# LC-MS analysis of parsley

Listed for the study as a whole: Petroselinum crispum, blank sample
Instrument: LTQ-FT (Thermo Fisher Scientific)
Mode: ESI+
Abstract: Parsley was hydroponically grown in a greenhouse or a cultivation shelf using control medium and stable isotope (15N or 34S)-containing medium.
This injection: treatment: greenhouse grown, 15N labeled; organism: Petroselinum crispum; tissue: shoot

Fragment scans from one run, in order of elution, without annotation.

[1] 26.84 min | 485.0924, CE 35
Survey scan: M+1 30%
[336.9893,4], [355.1167,100], [467.2232,9]

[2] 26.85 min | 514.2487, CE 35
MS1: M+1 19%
[173.0771,41], [258.8768,22], [337.3035,24], [347.0938,23], [351.1846,58], [352.0546,22], [366.4544,39], [416.1924,26], [427.2044,36], [447.8615,27], [478.1465,81], [478.9862,23], [496.1434,100], [496.9890,47]

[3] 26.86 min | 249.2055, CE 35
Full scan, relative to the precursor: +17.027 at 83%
[101.1070,5], [114.9458,34], [144.8890,10], [151.0610,3], [173.1100,100], [175.0419,11], [185.0522,4], [191.1386,6], [193.1218,4], [203.0717,18], [205.0404,4], [207.0977,7], [231.0656,64], [240.1585,4]

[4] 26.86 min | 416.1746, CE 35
[162.8905,5], [253.0562,16], [254.1122,31], [319.9192,6], [320.8069,93], [338.2392,22], [338.9993,100], [353.0336,9], [355.9738,4], [372.1438,3], [397.9907,20], [398.8142,8]

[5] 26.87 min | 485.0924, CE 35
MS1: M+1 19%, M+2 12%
[336.9690,4], [355.0634,100], [467.1695,7]

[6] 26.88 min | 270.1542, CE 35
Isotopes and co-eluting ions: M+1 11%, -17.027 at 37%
[120.9430,7], [137.0968,7], [145.0803,6], [152.9979,38], [170.0678,5], [183.1217,6], [224.0823,9], [226.1516,10], [228.9946,31], [234.2501,7], [242.1868,10], [242.9495,8], [253.0720,100], [261.0447,14]

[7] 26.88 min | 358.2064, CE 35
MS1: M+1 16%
[133.0392,4], [151.0502,100], [312.8345,18]

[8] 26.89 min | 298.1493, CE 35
[100.9951,25], [115.0799,9], [118.8972,100], [136.0142,19], [180.0687,52], [221.1993,9], [239.1590,11], [252.0959,9], [253.1372,10], [262.1867,26], [263.0699,69], [274.7084,8], [279.1584,77], [288.9885,19]

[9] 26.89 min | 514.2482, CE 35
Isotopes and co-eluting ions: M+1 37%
[172.9123,26], [212.8223,44], [253.2554,25], [263.0358,79], [312.2255,23], [315.9992,35], [328.1326,32], [346.9816,21], [352.0934,71], [384.0587,44], [467.9191,27], [495.7758,100], [496.5865,34], [505.3380,29]

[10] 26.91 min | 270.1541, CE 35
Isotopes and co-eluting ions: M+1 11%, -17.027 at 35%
[97.0573,3], [153.0204,23], [157.9802,4], [200.9823,3], [203.0619,6], [209.9866,3], [211.1965,4], [225.1048,6], [226.1172,4], [229.0168,13], [234.0991,5], [251.9939,25], [252.9154,100], [260.8925,7]

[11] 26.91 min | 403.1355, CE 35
[215.2584,40], [216.2634,49], [223.1428,16], [241.1015,75], [258.9923,55], [305.3184,16], [315.1770,26], [340.4233,40], [341.2531,13], [345.2567,15], [359.3728,13], [362.0340,12], [366.6651,13], [385.2204,100]

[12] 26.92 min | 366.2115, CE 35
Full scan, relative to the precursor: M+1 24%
[178.9886,32], [185.0177,28], [202.8651,63], [203.9873,92], [248.1650,35], [257.1952,28], [278.1919,32], [304.7333,42], [307.9550,32], [320.2561,100], [323.0549,95], [348.0706,69], [349.1374,33], [357.3181,39]

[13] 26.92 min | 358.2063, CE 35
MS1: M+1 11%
[133.0794,3], [151.0112,100], [196.0704,3], [312.1167,5], [312.9386,14], [314.2161,3], [340.3043,39]

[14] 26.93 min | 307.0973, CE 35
[144.9166,100], [289.0378,7]

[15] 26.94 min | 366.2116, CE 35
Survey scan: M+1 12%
[186.0592,22], [189.1340,17], [198.2076,31], [203.1169,27], [204.0799,53], [210.1210,32], [245.0025,20], [247.8650,24], [294.9170,16], [304.0459,16], [307.9985,24], [319.9271,17], [348.2946,100], [357.3447,16]

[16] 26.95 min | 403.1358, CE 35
[214.9418,40], [216.1235,51], [241.2644,48], [258.9934,17], [271.1945,12], [272.1464,8], [322.7790,11], [331.1027,9], [341.2858,11], [343.3506,9], [357.2571,21], [367.1931,49], [375.2462,16], [385.0271,100]

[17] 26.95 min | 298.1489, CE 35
[100.9712,21], [114.9718,11], [118.8632,100], [135.9615,30], [180.0375,42], [221.1812,11], [239.1732,6], [253.1869,4], [263.0545,71], [279.1486,71], [280.2774,94], [281.0192,12], [284.1450,6], [289.2175,15]

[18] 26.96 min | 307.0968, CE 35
[144.9475,100], [289.1497,7]

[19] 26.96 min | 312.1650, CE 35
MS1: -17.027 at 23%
[149.1856,4], [150.0427,4], [181.0491,5], [182.1495,12], [248.8805,5], [252.1483,6], [265.8265,4], [267.2576,5], [268.2556,5], [277.0148,15], [283.3101,5], [294.1227,100], [295.1782,15], [302.9692,7]

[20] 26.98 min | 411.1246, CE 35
[393.0932,100]

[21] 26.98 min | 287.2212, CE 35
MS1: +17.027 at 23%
[124.9280,33], [169.0018,8], [201.1776,12], [203.0721,66], [223.1659,8], [225.1150,8], [227.0349,7], [241.1875,12], [243.1357,14], [251.1769,8], [257.0665,13], [259.0382,18], [268.9766,100], [270.9230,8]

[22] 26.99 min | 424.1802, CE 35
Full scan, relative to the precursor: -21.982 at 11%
[167.2006,9], [197.1694,7], [211.0488,12], [226.9536,100], [243.2158,5], [262.0341,16], [291.8442,8], [294.2722,4], [309.3037,6], [358.8985,5], [388.8799,5], [405.8052,27], [406.9485,14], [415.3236,7]

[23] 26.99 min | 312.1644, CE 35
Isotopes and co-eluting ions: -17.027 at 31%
[133.0882,6], [181.0618,8], [181.9960,17], [222.1656,6], [249.2534,4], [252.8929,6], [271.1263,4], [276.9452,9], [290.7576,13], [294.0552,100], [295.1748,33], [298.0279,5], [302.9517,7], [303.7822,6]

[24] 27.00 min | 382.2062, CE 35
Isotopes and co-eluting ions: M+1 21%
[167.1094,25], [167.9395,37], [185.0457,39], [221.1417,94], [233.1441,21], [251.0584,32], [253.1388,30], [293.1236,66], [293.9869,51], [337.2049,39], [347.7794,54], [351.1174,30], [353.0557,30], [365.2087,100]

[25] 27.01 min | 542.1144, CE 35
[231.9608,4], [232.9835,6], [308.1029,11], [309.0845,5], [319.1281,4], [335.9875,100], [337.0934,65], [411.3199,11], [412.0634,89], [412.9826,25], [523.4294,3], [524.2726,17]

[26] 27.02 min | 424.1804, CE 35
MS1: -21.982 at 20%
[167.0847,7], [208.9835,8], [210.9453,27], [227.0224,100], [261.1864,16], [262.0429,5], [276.2433,10], [293.1483,9], [308.1542,7], [347.1184,8], [380.2523,10], [387.8092,18], [393.8741,6], [405.9564,27]

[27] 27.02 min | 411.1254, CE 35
[393.1156,100]

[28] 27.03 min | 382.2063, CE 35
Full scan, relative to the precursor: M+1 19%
[150.1486,17], [166.9991,18], [167.9884,27], [185.0141,14], [220.9748,76], [234.8629,34], [292.9942,20], [293.7562,15], [317.7382,25], [330.2093,13], [337.1031,18], [346.9533,25], [347.7750,16], [365.1090,100]

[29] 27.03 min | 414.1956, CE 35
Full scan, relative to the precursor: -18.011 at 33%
[162.9980,12], [253.1812,15], [254.1128,28], [317.3066,6], [320.2850,18], [320.9468,89], [334.9503,9], [338.4094,36], [339.0722,100], [353.1710,7], [380.3624,10], [397.2163,6], [398.1419,17], [398.8756,6]

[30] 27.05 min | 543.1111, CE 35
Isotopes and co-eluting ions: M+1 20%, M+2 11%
[233.0898,5], [309.0466,9], [319.0598,4], [337.0380,100], [338.0170,9], [413.0914,90], [414.0948,7], [525.0949,12]

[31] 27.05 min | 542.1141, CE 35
[232.0607,3], [233.1445,5], [308.0522,10], [309.0520,8], [318.1154,3], [319.0186,4], [335.9805,100], [337.0090,63], [412.0126,100], [413.0255,22], [524.1171,17]

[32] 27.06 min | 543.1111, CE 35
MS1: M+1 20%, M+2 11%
[233.0253,4], [310.9991,9], [321.0903,5], [337.0016,19], [337.9946,23], [339.0317,100], [412.9727,10], [414.2677,29], [415.1011,70], [527.2451,15]

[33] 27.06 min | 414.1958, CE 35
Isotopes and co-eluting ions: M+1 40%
[199.0598,34], [217.0154,27], [228.8314,14], [232.9952,12], [251.1775,32], [252.1630,55], [338.2509,17], [369.2506,13], [378.8363,8], [389.7037,8], [394.4002,9], [396.1909,100], [396.9981,18], [405.1474,20]

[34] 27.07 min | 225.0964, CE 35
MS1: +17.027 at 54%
[104.9904,8], [133.1042,4], [146.9863,5], [165.0486,12], [167.1577,4], [179.1093,23], [183.0124,5], [184.1013,5], [189.0974,11], [197.1133,20], [207.0378,100], [208.0343,9], [209.0647,25], [215.8680,5]

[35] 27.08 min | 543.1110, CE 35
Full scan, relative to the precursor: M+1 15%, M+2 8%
[233.1624,5], [309.0768,9], [319.0610,3], [337.0587,100], [338.0950,8], [413.0336,88], [414.0321,7], [525.1259,12]

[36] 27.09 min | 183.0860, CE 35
[68.9382,3], [99.0014,3], [111.0449,3], [129.0110,10], [142.0015,8], [146.9687,58], [164.9887,100]

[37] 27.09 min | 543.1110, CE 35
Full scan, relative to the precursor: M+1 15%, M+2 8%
[233.0571,4], [311.1118,10], [321.0781,4], [337.0216,16], [337.9810,15], [339.0256,100], [413.0690,8], [414.2036,19], [415.0328,78], [527.1694,13]

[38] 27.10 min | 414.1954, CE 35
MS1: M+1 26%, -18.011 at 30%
[198.9957,60], [217.1121,100], [232.9288,12], [234.0504,22], [234.9464,14], [251.0068,32], [252.0378,34], [264.9741,16], [294.3692,16], [294.9805,11], [368.0544,13], [395.4450,37], [396.0723,57], [396.7338,82]

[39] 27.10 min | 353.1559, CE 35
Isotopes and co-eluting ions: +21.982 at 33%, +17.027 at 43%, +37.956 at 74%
[172.9972,26], [178.0325,9], [191.1192,100], [221.2080,13], [229.0616,24], [249.1762,30], [255.0468,13], [306.9562,10], [309.1522,15], [317.3597,10], [320.8234,8], [325.2296,13], [335.0483,91], [343.3845,11]

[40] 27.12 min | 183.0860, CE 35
[68.9867,3], [129.0061,10], [141.8724,10], [146.9779,53], [164.9380,100]

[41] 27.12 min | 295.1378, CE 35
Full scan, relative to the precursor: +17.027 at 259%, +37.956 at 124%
[165.1272,17], [202.9920,10], [205.0413,37], [219.0778,5], [223.1002,31], [249.1250,6], [265.1302,4], [277.1150,100]

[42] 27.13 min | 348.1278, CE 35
[122.9263,16], [150.9203,25], [168.9293,100], [180.0797,9], [186.0594,7]

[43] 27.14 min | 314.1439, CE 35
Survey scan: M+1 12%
[135.0078,86], [135.9391,52], [152.9991,40], [167.1299,27], [227.1311,60], [253.1071,30], [255.0351,24], [269.1360,23], [271.0987,100], [273.2616,28], [279.2236,28], [299.9316,96], [305.7108,57], [306.3219,25]

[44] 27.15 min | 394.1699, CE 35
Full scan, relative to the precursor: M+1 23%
[136.9715,6], [179.0017,40], [180.8011,12], [196.9338,100], [214.2051,4], [215.0160,37], [335.1996,6], [341.2938,12], [342.9606,4], [348.1756,5], [357.7183,14], [375.3004,13], [376.2606,12], [377.2466,11]

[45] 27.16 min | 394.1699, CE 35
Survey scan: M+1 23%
[196.8812,4], [377.1742,100]

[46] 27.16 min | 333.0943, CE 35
[170.9797,47], [174.8397,11], [211.0049,33], [231.1987,11], [261.2350,47], [271.0099,12], [274.0127,12], [275.0175,74], [287.0063,41], [296.9584,12], [305.0732,16], [314.6763,32], [315.2858,100], [324.2728,25]

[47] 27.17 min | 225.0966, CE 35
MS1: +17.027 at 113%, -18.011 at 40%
[104.8810,8], [146.9463,5], [151.0755,5], [163.1063,7], [165.0216,11], [179.0662,25], [181.0083,8], [182.9757,8], [183.9149,6], [189.0638,12], [195.1109,6], [197.1507,27], [206.9959,100], [208.9588,16]

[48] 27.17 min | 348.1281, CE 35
[122.9304,15], [150.9038,28], [169.0225,100], [180.0219,9], [185.9995,9], [216.0701,4], [329.9081,6], [330.8688,9]

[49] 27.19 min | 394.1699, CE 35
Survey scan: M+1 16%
[137.0067,8], [146.8641,9], [178.9846,37], [180.9156,9], [196.9906,100], [214.9278,24], [340.2604,8], [341.0171,11], [358.0317,20], [358.6768,49], [375.2924,5], [376.1425,6], [377.1857,13], [384.9720,5]

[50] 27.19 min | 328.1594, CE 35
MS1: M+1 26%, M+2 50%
[124.9688,17], [149.1125,33], [150.0168,16], [151.0243,32], [167.0821,53], [174.9963,19], [176.8569,17], [182.9435,59], [197.1452,17], [250.9476,48], [252.8774,75], [283.1169,19], [293.0705,40], [311.2185,100]

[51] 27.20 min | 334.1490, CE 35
[118.8453,6], [137.0006,98], [154.8418,8], [172.1288,16], [212.2614,5], [262.9950,13], [276.2015,5], [280.3510,20], [281.0876,100], [287.9181,6], [298.0572,12], [316.0231,52], [317.0611,14], [325.1215,6]

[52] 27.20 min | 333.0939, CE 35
[117.1353,12], [153.0804,10], [171.0930,83], [189.0550,12], [211.1009,50], [243.0685,13], [249.1431,8], [261.1330,54], [275.0486,47], [278.6892,12], [287.1061,33], [297.3050,19], [315.0944,100], [324.1021,11]

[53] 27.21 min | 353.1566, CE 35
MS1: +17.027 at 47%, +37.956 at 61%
[145.0709,11], [191.1089,100], [201.0102,14], [205.0560,6], [221.1693,23], [229.1560,11], [249.0314,18], [255.1376,8], [307.0962,20], [308.8488,7], [317.2160,7], [325.1752,8], [335.1525,78], [337.9846,7]

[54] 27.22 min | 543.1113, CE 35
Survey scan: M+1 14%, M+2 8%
[232.9764,7], [309.0605,13], [318.9818,5], [336.2756,18], [337.0277,100], [412.1996,18], [413.0879,71], [525.1148,12]

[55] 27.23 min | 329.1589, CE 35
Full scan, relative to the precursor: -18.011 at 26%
[121.0199,12], [149.0181,32], [151.0152,14], [167.1029,37], [175.0172,17], [182.9793,13], [199.0320,9], [239.1303,13], [251.0567,25], [252.9843,77], [284.9561,9], [288.1263,10], [292.9598,13], [311.1431,100]

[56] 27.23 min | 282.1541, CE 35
[84.9345,23], [124.0088,8], [160.9000,9], [199.8295,31], [211.0694,9], [228.9732,100], [234.9951,9], [236.1181,59], [240.2782,11], [254.1517,31], [263.2939,13], [264.1401,81], [265.0448,21], [268.0794,13]

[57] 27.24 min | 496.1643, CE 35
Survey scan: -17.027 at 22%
[163.0683,18], [181.0403,6], [207.0702,10], [267.0879,60], [278.8159,5], [302.8092,41], [319.7405,5], [320.8264,100], [338.6785,42], [356.1746,37], [383.0876,8], [425.1676,7], [443.1430,9], [478.3701,15]

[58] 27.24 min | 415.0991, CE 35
[198.9926,20], [215.1598,59], [217.0866,16], [235.1890,10], [253.2056,43], [262.9718,15], [294.7385,18], [313.0684,10], [338.9685,19], [349.0821,11], [369.1449,21], [395.8688,10], [397.2457,100], [406.2703,21]

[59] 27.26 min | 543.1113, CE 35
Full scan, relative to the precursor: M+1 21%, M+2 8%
[233.0760,6], [308.9733,12], [318.9095,5], [336.9520,100], [412.1783,14], [413.0706,65], [524.3972,3], [525.1847,11]

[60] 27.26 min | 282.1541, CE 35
[84.9616,25], [102.9379,45], [152.9083,8], [175.1229,7], [199.1536,10], [200.0380,37], [223.9583,7], [229.0098,55], [235.9933,23], [246.3102,40], [254.0833,17], [264.2991,100], [266.2120,7], [267.9652,17]

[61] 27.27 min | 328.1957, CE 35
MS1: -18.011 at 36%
[102.9553,12], [120.9830,100], [125.0608,6], [148.8946,44], [166.0820,3], [182.9937,8], [184.0112,7], [252.0917,6], [283.2324,4], [292.9669,10], [300.3218,3], [310.0992,48], [310.8264,19], [318.9393,10]

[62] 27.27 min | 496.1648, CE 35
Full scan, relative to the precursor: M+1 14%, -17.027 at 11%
[162.8798,28], [207.0557,17], [231.0555,11], [249.0234,10], [267.0567,73], [302.9434,74], [319.9544,32], [320.8776,100], [338.9395,65], [356.1462,65], [383.1095,11], [424.9687,20], [442.9719,12], [478.3398,13]

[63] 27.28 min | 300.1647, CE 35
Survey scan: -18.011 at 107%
[102.9647,7], [120.9062,100], [185.1274,3], [218.9115,7], [243.1508,3], [254.0475,3], [255.0108,3], [264.9910,6], [272.1610,4], [282.1341,38], [282.8206,39], [286.1259,56]

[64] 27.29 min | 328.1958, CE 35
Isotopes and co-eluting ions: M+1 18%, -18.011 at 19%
[103.0868,9], [121.0139,100], [148.9781,18], [165.9686,4], [293.1383,4], [309.2436,7], [310.2331,27], [311.1252,8], [319.0741,4]

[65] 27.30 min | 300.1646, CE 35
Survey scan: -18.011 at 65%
[103.0233,7], [121.0117,100], [254.1372,5], [282.0218,16], [282.8700,52], [286.0847,44], [290.7380,3]

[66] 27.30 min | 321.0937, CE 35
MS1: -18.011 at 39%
[123.0506,8], [145.0509,10], [158.9448,34], [162.9502,8], [190.8068,13], [201.0997,7], [254.9236,7], [257.0901,7], [261.0439,7], [275.1064,27], [284.8743,25], [293.2528,10], [303.0888,100], [311.9268,15]

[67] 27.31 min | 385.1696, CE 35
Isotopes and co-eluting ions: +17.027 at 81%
[146.9677,3], [205.1022,22], [215.0826,100], [223.0588,72], [253.0990,6], [269.2253,12], [313.2560,11], [324.9321,3], [328.9609,3], [339.1579,11], [349.2266,7], [354.9334,4], [357.2467,4], [367.1977,52]

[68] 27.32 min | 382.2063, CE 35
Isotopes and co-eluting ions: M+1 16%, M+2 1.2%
[120.9440,14], [138.9130,6], [149.0622,45], [166.9946,100], [233.0145,9], [234.1609,22], [251.1584,5], [292.2972,13], [293.0820,57], [311.0640,16], [329.2436,11], [346.1542,16], [346.9359,26], [364.2162,13]

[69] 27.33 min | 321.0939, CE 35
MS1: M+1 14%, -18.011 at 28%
[141.0219,9], [144.8373,7], [149.1094,11], [159.0594,46], [200.9276,8], [219.1186,7], [229.1759,6], [233.2073,8], [275.0294,21], [279.0938,8], [285.0717,18], [293.2068,6], [303.1389,100], [311.3422,9]

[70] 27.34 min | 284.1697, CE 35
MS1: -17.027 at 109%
[94.9373,39], [109.0768,10], [121.0406,34], [122.0167,10], [135.0986,14], [204.9041,9], [222.9748,16], [238.9680,21], [242.0725,16], [248.2983,28], [249.0288,12], [265.9562,92], [267.0070,11], [270.2017,100]

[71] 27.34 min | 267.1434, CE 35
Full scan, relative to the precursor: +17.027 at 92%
[121.0927,4], [141.0791,4], [163.1535,9], [183.0306,5], [189.1159,4], [203.0813,8], [207.1421,9], [218.9369,3], [221.0770,46], [223.0096,12], [237.2007,6], [239.7465,5], [249.0010,100], [251.8861,6]

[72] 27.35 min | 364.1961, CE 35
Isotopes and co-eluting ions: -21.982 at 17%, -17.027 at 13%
[130.9819,21], [166.9440,60], [198.0250,33], [200.9183,28], [203.1311,16], [219.0460,34], [273.9202,15], [287.9988,15], [298.0370,25], [318.1717,56], [328.0874,30], [346.0148,100], [346.9163,42], [354.8915,41]

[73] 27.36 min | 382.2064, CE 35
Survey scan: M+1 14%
[120.9517,5], [137.1330,5], [148.9606,34], [151.0926,8], [166.9865,100], [185.0154,9], [233.1554,14], [234.1712,35], [293.2234,21], [311.1561,24], [346.1845,9], [346.8214,22], [364.1524,20], [364.8041,8]

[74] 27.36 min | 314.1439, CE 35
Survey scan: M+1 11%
[120.9296,5], [134.9087,43], [295.8445,14], [296.7343,100]

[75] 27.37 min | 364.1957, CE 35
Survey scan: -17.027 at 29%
[108.9581,33], [131.0466,17], [149.0287,86], [166.9777,69], [183.8750,44], [184.9699,32], [202.0941,20], [202.9599,21], [219.0279,24], [274.1117,68], [318.2045,100], [328.1811,73], [346.1971,57], [355.3667,17]

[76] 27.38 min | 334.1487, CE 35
[118.9230,5], [137.0540,84], [172.0381,19], [173.0929,4], [244.0428,5], [244.9923,3], [262.9637,4], [281.0397,100], [288.1975,5], [293.0237,5], [309.9521,4], [316.1636,22]

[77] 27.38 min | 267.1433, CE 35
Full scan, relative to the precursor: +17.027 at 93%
[163.0410,5], [166.9602,3], [169.1637,4], [175.0619,4], [188.9996,4], [193.0422,4], [207.0438,19], [221.0459,29], [223.1030,10], [225.1416,4], [231.2457,12], [237.1915,3], [249.0571,100], [251.0993,16]

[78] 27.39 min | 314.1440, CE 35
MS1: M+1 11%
[120.8939,6], [134.9421,47], [295.1173,3], [295.9880,16], [296.8109,100]

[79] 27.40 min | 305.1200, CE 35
[122.9013,5], [125.1105,6], [143.0563,96], [183.0521,23], [185.0383,9], [195.1292,7], [203.0456,19], [245.1028,5], [251.0668,5], [258.9647,11], [261.1479,8], [269.0788,45], [287.0893,100], [295.9399,5]

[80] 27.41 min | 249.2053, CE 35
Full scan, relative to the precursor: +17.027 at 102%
[100.9158,10], [114.9251,41], [116.9258,22], [151.1042,5], [159.0840,6], [161.0144,5], [173.1186,100], [175.0413,10], [189.0376,9], [193.0036,7], [202.9802,20], [207.1370,6], [218.9837,5], [231.0465,70]

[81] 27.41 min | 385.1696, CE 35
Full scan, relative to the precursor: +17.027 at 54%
[170.8743,6], [205.0255,35], [214.9861,100], [223.0483,99], [252.9791,9], [269.0129,7], [313.2895,11], [339.1498,14], [341.1595,7], [349.0962,5], [357.3294,8], [367.1184,69], [373.8794,6], [375.9897,5]

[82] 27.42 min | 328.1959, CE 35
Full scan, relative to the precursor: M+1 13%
[120.9061,100], [122.0330,60], [167.1062,12], [197.1411,9], [198.9745,10], [251.0063,20], [252.9489,51], [268.9260,11], [285.2394,10], [287.3552,10], [293.2648,9], [310.7411,61], [311.3730,61], [320.1104,10]

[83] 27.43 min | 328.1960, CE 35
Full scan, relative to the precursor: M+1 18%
[120.9823,100], [122.0139,67], [149.0795,14], [150.9751,21], [167.0403,13], [250.8828,35], [252.8738,65], [269.0527,8], [283.1257,14], [285.1775,13], [310.1851,13], [311.1269,83], [317.2790,10], [320.0773,9]

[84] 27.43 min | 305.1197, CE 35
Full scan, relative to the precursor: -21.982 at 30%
[125.0652,9], [143.0405,100], [165.0027,6], [183.1092,13], [185.0665,12], [203.0960,24], [235.1085,6], [251.1420,6], [259.0833,16], [261.2271,8], [263.7883,6], [269.1077,46], [277.1108,6], [287.1435,72]

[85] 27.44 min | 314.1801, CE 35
[120.9802,8], [134.9593,41], [295.7027,8], [296.6789,100]

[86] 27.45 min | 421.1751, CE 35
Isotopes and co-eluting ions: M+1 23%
[136.9229,15], [156.9902,5], [245.2022,7], [259.0049,39], [268.9974,12], [289.1557,12], [305.1239,9], [355.2352,6], [359.1166,5], [361.0215,5], [375.1938,6], [377.0755,25], [385.0455,9], [403.1369,100]

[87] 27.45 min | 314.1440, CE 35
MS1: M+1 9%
[121.0428,20], [134.8770,100], [135.9260,37], [152.9639,54], [177.0290,18], [184.9410,20], [227.1692,57], [243.2987,16], [267.0950,18], [269.0273,22], [270.9782,68], [273.3427,37], [286.3380,17], [300.1400,61]

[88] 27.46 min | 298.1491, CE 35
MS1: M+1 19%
[100.9394,22], [118.9374,100], [135.9556,27], [168.0836,5], [180.0443,33], [190.0932,7], [208.1692,6], [221.9811,8], [253.2792,6], [262.0172,5], [263.0101,50], [279.1049,15], [279.9725,17], [289.2902,13]

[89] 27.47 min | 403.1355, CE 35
[215.0890,22], [219.0102,6], [241.2896,17], [287.2361,7], [328.9691,7], [330.9642,7], [340.3524,29], [341.3412,7], [342.9982,8], [357.1409,31], [358.9139,10], [366.2234,6], [376.1762,6], [385.0936,100]

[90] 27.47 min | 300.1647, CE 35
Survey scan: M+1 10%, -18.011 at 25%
[120.9914,31], [122.0426,23], [139.0135,49], [159.0489,5], [163.0758,6], [180.9853,7], [247.1466,16], [255.0048,12], [257.1486,6], [265.0420,7], [283.1938,84], [284.0503,18], [286.0609,100], [287.0673,6]

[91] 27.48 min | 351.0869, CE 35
[171.0581,12], [188.9912,100]
